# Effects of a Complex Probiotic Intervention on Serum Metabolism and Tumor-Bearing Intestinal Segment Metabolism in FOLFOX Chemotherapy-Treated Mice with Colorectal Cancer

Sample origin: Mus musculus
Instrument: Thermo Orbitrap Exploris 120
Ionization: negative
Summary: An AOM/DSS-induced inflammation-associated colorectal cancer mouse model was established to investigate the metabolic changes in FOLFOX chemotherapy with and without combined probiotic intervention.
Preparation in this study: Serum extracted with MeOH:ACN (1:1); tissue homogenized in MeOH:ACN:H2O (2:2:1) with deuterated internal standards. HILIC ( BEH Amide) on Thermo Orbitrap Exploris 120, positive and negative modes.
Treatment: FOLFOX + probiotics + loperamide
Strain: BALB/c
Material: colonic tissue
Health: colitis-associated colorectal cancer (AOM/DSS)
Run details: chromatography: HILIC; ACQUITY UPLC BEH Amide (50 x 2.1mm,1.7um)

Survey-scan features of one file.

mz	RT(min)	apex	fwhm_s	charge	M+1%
902.729	3.03	3.2e5	3	-	-
632.858	3.03	3.0e5	3	-	-
438.902	3.03	2.8e5	3	-	-
1176.694	3.03	2.8e5	3	-	-
536.880	3.03	2.8e5	3	-	-
353.208	3.03	2.6e5	5	-	-
649.852	3.03	2.6e5	7	-	-
97.978	3.03	2.5e5	4	-	-
904.226	3.03	2.5e5	3	-	-
840.751	3.03	2.3e5	5	-	-
436.943	3.03	2.2e5	3	-	-
855.239	3.03	2.1e5	3	-	-
592.931	3.03	2.1e5	5	-	-
240.951	3.03	2.0e5	4	-	-
1103.651	3.03	2.0e5	4	-	-
412.906	3.03	1.9e5	5	-	-
340.926	3.03	1.8e5	3	-	-
714.791	3.03	1.8e5	3	-	-
534.921	3.03	1.7e5	3	-	-
608.908	3.03	1.7e5	4	-	-
87.199	3.03	1.6e5	3	-	-
935.723	3.03	1.4e5	6	-	-
934.240	3.03	1.4e5	3	-	-
768.812	3.03	1.3e5	6	-	-
604.863	3.04	1.5e6	5	1	17
552.894	3.04	1.2e6	3	-	-
452.899	3.04	1.1e6	4	-	-
940.803	3.04	1.0e6	3	-	-
1080.708	3.04	1.0e6	3	1	29
835.764	3.04	1.0e6	3	1	74
834.768	3.04	9.1e5	3	2	57
885.753	3.04	8.1e5	3	-	-
788.768	3.04	7.5e5	4	-	-
338.928	3.04	6.8e5	4	-	-
903.726	3.04	6.7e5	4	-	-
942.802	3.04	6.4e5	3	-	-
984.717	3.04	6.3e5	3	-	-
1050.692	3.04	6.1e5	3	1	78
1120.643	3.04	5.4e5	4	1	54
690.805	3.04	5.3e5	3	-	-
534.881	3.04	5.2e5	3	-	-
833.774	3.04	4.9e5	3	-	-
806.743	3.04	4.6e5	5	-	-
737.294	3.04	4.5e5	3	-	-
1100.676	3.04	4.5e5	3	1	84
836.264	3.04	4.3e5	3	1	57
934.741	3.04	3.7e5	3	-	-
738.286	3.04	3.7e5	4	-	-
951.717	3.04	3.5e5	3	-	-
630.899	3.04	3.4e5	3	-	-
688.305	3.04	3.3e5	4	-	-
736.298	3.04	3.2e5	3	-	-
884.257	3.04	3.2e5	3	-	-
905.221	3.04	3.0e5	3	2	172
687.310	3.04	3.0e5	3	-	-
1118.651	3.04	2.9e5	3	1	104
454.897	3.04	2.8e5	5	-	-
379.224	3.04	2.8e5	5	-	-
510.883	3.04	2.6e5	5	-	-
715.791	3.04	2.3e5	3	-	-
76.313	3.04	2.3e5	4	-	-
592.831	3.04	2.1e5	5	-	-
453.896	3.04	2.1e5	4	-	-
171.006	3.04	2.0e5	5	-	-
132.946	3.04	1.9e5	6	-	-
401.208	3.04	1.9e5	5	-	-
806.248	3.04	1.5e5	5	-	-
730.838	3.04	1.5e5	7	-	-
763.779	3.04	1.4e5	3	-	-
1001.210	3.04	1.3e5	3	-	-
1123.635	3.04	1.3e5	3	-	-
550.875	3.05	1.2e6	6	1	21
650.850	3.05	9.0e5	5	1	23
904.720	3.05	7.2e5	4	1	73
854.738	3.05	6.3e5	4	1	81
756.760	3.05	3.9e5	6	-	-
805.747	3.05	3.8e5	5	-	-
554.281	3.05	3.2e5	3	-	-
804.752	3.05	3.1e5	4	-	-
1071.653	3.05	2.9e5	3	1	94
666.803	3.05	2.7e5	3	-	-
1022.665	3.05	2.5e5	5	1	48
1054.660	3.05	2.3e5	5	-	-
228.063	3.05	2.1e5	5	-	-
638.814	3.05	2.1e5	6	-	-
739.280	3.05	2.0e5	5	2	134
637.820	3.05	1.9e5	4	-	-
144.973	3.05	1.9e5	5	-	-
1020.676	3.05	1.9e5	5	-	-
788.268	3.05	1.9e5	5	-	-
415.305	3.05	1.7e5	145	-	-
1122.139	3.05	1.6e5	3	2	201
665.803	3.05	1.6e5	3	-	-
708.272	3.05	1.3e5	6	-	-
1154.625	3.05	1.3e5	5	-	-
740.770	3.05	1.3e5	5	-	-
648.851	3.06	1.3e6	7	-	-
119.016	3.06	6.8e5	3	-	-
707.771	3.06	4.6e5	3	-	-
757.753	3.06	4.4e5	3	-	-
